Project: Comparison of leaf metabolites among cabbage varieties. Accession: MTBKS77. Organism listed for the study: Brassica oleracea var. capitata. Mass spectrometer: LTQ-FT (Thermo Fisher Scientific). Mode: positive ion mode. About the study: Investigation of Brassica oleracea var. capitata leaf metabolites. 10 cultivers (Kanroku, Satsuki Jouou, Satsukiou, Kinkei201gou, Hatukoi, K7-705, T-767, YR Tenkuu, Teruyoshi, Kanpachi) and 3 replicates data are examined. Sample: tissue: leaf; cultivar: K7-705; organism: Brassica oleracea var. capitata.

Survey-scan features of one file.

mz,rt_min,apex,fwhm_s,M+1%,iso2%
389.111,36.01,7.0e3,14,-,-
728.366,36.04,1.1e4,42,-,-
198.185,36.04,1.0e4,30,-,-
1134.746,36.04,1.0e4,51,-,-
834.408,36.04,9.9e3,28,-,-
469.364,36.04,9.0e3,14,-,-
709.467,36.04,8.2e3,16,-,-
727.328,36.04,8.1e3,44,-,-
239.212,36.04,6.9e3,22,-,-
249.206,36.07,2.2e4,48,-,-
224.185,36.07,1.3e4,40,-,-
267.236,36.07,1.1e4,18,-,-
1123.751,36.07,1.0e4,16,64,-
1118.794,36.07,8.0e3,50,-,-
575.503,36.11,1.4e4,47,-,-
811.903,36.11,1.2e4,16,-,-
142.097,36.14,9.5e3,16,-,-
1132.739,36.17,3.0e4,152,-,-
546.277,36.17,1.1e4,16,-,-
711.463,36.17,9.2e3,69,-,-
819.416,36.17,8.6e3,20,-,-
810.454,36.17,8.6e3,23,-,-
376.021,36.21,9.5e3,16,-,-
686.454,36.21,7.7e3,16,-,-
610.273,36.24,1.7e4,28,-,-
671.464,36.24,1.5e4,83,-,-
729.526,36.24,1.4e4,32,-,-
699.496,36.24,1.4e4,33,-,-
540.602,36.24,7.3e3,12,149,-
1133.742,36.27,2.0e4,101,-,-
308.000,36.31,2.3e4,28,-,-
315.093,36.31,1.6e4,12,-,-
345.282,36.31,6.3e3,20,-,-
641.270,36.34,1.7e4,144,-,-
597.487,36.34,1.4e4,10,-,-
574.490,36.34,1.4e4,31,-,-
693.449,36.38,1.6e4,125,-,-
1118.763,36.38,1.4e4,96,79,-
338.341,36.38,1.1e4,18,-,-
703.510,36.41,1.9e4,46,-,-
